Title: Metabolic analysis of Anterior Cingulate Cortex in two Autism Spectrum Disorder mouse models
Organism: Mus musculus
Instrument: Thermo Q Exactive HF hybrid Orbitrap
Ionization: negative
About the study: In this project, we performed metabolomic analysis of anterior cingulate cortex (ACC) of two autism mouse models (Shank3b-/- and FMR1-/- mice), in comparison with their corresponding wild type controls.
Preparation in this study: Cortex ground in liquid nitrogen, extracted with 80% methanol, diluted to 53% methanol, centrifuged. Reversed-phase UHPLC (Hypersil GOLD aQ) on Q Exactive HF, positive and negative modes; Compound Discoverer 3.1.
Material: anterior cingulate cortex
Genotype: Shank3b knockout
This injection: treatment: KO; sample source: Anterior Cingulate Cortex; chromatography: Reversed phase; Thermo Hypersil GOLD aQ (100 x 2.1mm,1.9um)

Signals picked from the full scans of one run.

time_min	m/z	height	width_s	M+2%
1.35	247.0016	6.5e5	5	-
1.35	220.0835	5.8e5	5	-
1.35	474.0501	5.3e5	6	-
1.35	572.0276	4.2e5	6	-
1.35	463.0633	4.1e5	5	-
1.35	119.0355	4.1e5	6	-
1.35	184.9863	4.0e5	5	-
1.35	140.9883	3.6e5	19	-
1.35	152.0447	3.3e5	5	-
1.35	246.0038	3.2e5	6	-
1.35	244.9746	2.9e5	7	-
1.35	369.0442	2.9e5	4	-
1.35	491.9826	2.4e5	5	-
1.35	204.9797	2.3e5	5	-
1.35	390.0198	2.0e5	4	-
1.35	243.9767	1.7e5	5	-
1.35	363.9728	1.6e5	6	-
1.36	603.9756	8.1e5	7	-
1.36	685.9791	4.7e5	7	-
1.36	362.0519	4.2e5	4	-
1.36	701.9534	3.8e5	6	-
1.36	392.0148	3.6e5	4	-
1.36	670.0048	3.3e5	7	-
1.36	291.0171	3.3e5	4	-
1.36	489.9932	3.3e5	4	-
1.36	474.0185	3.2e5	4	-
1.36	619.9496	3.2e5	6	-
1.36	141.0107	3.1e5	5	-
1.36	294.0381	2.9e5	5	-
1.36	407.9889	2.8e5	4	-
1.36	141.0226	2.8e5	15	-
1.36	236.0660	2.6e5	10	-
1.36	605.9742	2.6e5	5	-
1.36	168.0188	2.6e5	5	-
1.36	523.9703	2.3e5	6	-
1.36	783.9585	2.1e5	6	-
1.36	442.9566	2.0e5	5	-
1.36	587.9692	1.9e5	5	-
1.36	571.9937	1.7e5	7	-
1.36	476.0077	1.7e5	5	-
1.36	176.0447	1.7e5	8	-
1.36	584.9811	1.4e5	5	-
1.38	233.0311	1.1e6	5	-
1.38	223.0832	1.0e6	5	-
1.38	306.0777	9.0e5	3	-
1.38	255.0130	4.6e5	5	-
1.38	163.0619	4.5e5	5	-
1.38	185.0438	4.5e5	4	-
1.38	205.0360	4.1e5	5	-
1.38	103.0405	4.1e5	4	-
1.38	455.0867	3.1e5	5	-
1.38	181.0129	3.1e5	4	-
1.38	767.9830	1.7e5	4	-
1.38	115.0042	1.3e5	7	-
1.38	274.0223	1.1e5	8	-
1.39	142.9992	1.0e6	5	-
1.39	382.1018	8.2e5	4	-
1.39	145.0149	7.8e5	5	-
1.39	217.0837	7.3e5	4	-
1.39	166.0186	6.5e5	4	-
1.39	178.0186	6.2e5	4	-
1.39	196.9865	5.9e5	5	-
1.39	450.9676	5.0e5	5	-
1.39	212.0549	4.9e5	5	-
1.39	352.9904	4.5e5	4	-
1.39	270.9873	4.1e5	5	-
1.39	404.9597	4.0e5	9	-
1.39	111.0093	4.0e5	6	-
1.39	269.1238	3.8e5	3	-
1.39	173.0938	3.8e5	4	-
1.39	368.9642	3.7e5	5	-
1.39	466.9414	3.7e5	5	-
1.39	306.9824	3.6e5	10	-
1.39	157.0264	3.6e5	13	-
1.39	285.0981	3.4e5	3	-
1.39	548.9434	3.3e5	4	-
1.39	243.0630	2.9e5	5	-
1.39	228.0294	2.5e5	4	-
1.39	228.0860	2.4e5	11	-
1.39	112.9885	2.1e5	5	-
1.39	396.9098	2.0e5	9	-
1.39	209.0050	2.0e5	8	-
1.39	235.0403	1.3e5	6	-
1.39	390.9458	1.3e5	7	-
1.39	406.9195	1.2e5	7	-
1.39	549.0401	1.1e5	6	-
1.41	614.9303	1.1e6	7	28
1.41	500.9789	1.1e6	8	18
1.41	598.9564	8.7e5	8	26
1.41	630.9045	8.4e5	7	43
1.41	548.9007	6.6e5	8	-
1.41	394.0298	6.0e5	7	-
1.41	322.9563	5.2e5	10	-
1.41	476.0333	5.1e5	7	-
1.41	696.9344	5.1e5	7	-
1.41	296.0527	4.4e5	7	-
1.41	378.0561	4.3e5	7	-
1.41	410.0042	4.1e5	7	-
1.41	582.9823	3.5e5	7	-
1.41	574.0103	3.3e5	6	-
1.41	387.0274	3.2e5	11	-
1.41	485.0049	3.2e5	9	-
1.41	589.9832	3.2e5	6	-
1.41	224.9790	3.0e5	12	-
1.41	271.1074	3.0e5	8	-
1.41	550.8996	2.6e5	8	-
1.41	518.9109	2.6e5	7	-
1.41	280.0787	2.4e5	7	-
1.41	680.9604	2.2e5	7	-
1.41	600.9145	2.2e5	7	-
1.41	558.0364	2.2e5	5	-
1.41	794.9120	2.1e5	6	-
1.41	460.0595	2.1e5	6	-
1.41	698.9324	1.8e5	7	-
1.41	584.9403	1.8e5	6	-
1.41	616.8873	1.5e5	6	-
1.41	730.8808	1.5e5	6	-
1.41	473.0127	1.4e5	8	-
1.41	388.9856	1.4e5	8	-
1.41	494.8875	1.4e5	7	-
1.41	778.9379	1.3e5	5	-
1.41	494.0053	1.2e5	7	-
1.41	462.0176	1.1e5	5	-
1.41	567.0082	1.1e5	4	-
1.41	892.8877	1.1e5	4	-
1.41	812.8843	1.1e5	4	-
1.42	227.1021	6.2e5	15	-
1.42	492.0073	5.7e5	7	-
1.42	712.9086	4.9e5	7	45
1.42	420.9339	4.6e5	9	-
1.42	611.9102	4.0e5	11	33
1.42	728.8825	3.5e5	7	-
1.42	646.8779	3.2e5	7	55
1.42	338.9303	3.2e5	10	-
1.42	141.0110	3.1e5	8	-
1.42	412.8842	2.7e5	9	-
1.42	670.8399	2.4e5	7	-
1.42	507.9804	2.3e5	6	-
1.42	436.9083	2.3e5	8	-
1.42	233.0111	2.2e5	11	-
1.42	312.0268	2.2e5	7	-
1.42	810.8863	2.0e5	6	-
1.42	671.9884	2.0e5	5	-
1.42	638.8915	1.8e5	7	-
1.42	510.8613	1.8e5	8	-
1.42	572.9195	1.6e5	7	-
1.42	481.9846	1.5e5	9	-
1.42	736.8696	1.5e5	6	-
1.42	768.8162	1.5e5	6	-
1.42	492.9138	1.4e5	8	-
1.42	428.8580	1.4e5	10	-
1.42	486.9630	1.4e5	7	-
1.42	570.9899	1.4e5	8	-
1.42	141.0263	1.3e5	8	-
1.42	240.9530	1.2e5	10	-
1.44	529.9063	1.0e6	11	28
1.44	497.9585	8.7e5	11	12
1.44	392.9386	5.6e5	9	-
1.44	496.9606	4.7e5	11	-
1.44	490.9161	4.1e5	9	-
1.44	474.9421	3.7e5	7	-
1.44	376.9645	3.6e5	10	-
1.44	610.9122	3.2e5	11	-
1.44	594.9381	2.8e5	8	-
1.44	654.8658	2.7e5	8	-
1.44	502.9369	2.5e5	8	-
1.44	556.8875	2.1e5	8	-
1.44	506.8900	2.1e5	9	-
1.44	572.8618	1.9e5	8	-
1.44	709.8885	1.8e5	8	-
1.44	693.9141	1.8e5	7	-
1.44	752.8435	1.8e5	6	-
1.44	515.8911	1.6e5	11	-
1.44	236.0380	1.5e5	8	-
1.44	588.8939	1.5e5	7	-
1.44	458.9681	1.4e5	8	-
1.44	360.9907	1.4e5	6	-
1.44	692.9158	1.4e5	7	-
1.44	656.0142	1.3e5	6	-
1.44	708.8900	1.3e5	8	-
1.44	488.9870	1.2e5	9	-
1.44	540.9132	1.1e5	7	-
1.44	214.9063	1.1e5	16	-
1.44	521.0339	1.1e5	7	-
1.44	278.9297	1.1e5	12	-
1.46	512.9344	9.1e5	11	-
1.46	528.9084	5.7e5	11	-
1.46	140.9865	5.4e5	13	-
1.46	399.9808	4.5e5	15	-
1.46	416.9531	4.1e5	13	-
1.46	310.9353	3.6e5	10	-
1.46	156.9553	3.5e5	10	-
1.46	408.9126	3.2e5	9	-
1.46	398.9831	3.1e5	15	-
1.46	595.9362	3.1e5	10	-
1.46	627.8842	2.2e5	9	39
1.46	499.9170	2.2e5	11	-
1.46	156.9843	1.8e5	9	-
1.46	626.8865	1.6e5	9	-
1.46	401.9393	1.6e5	12	-
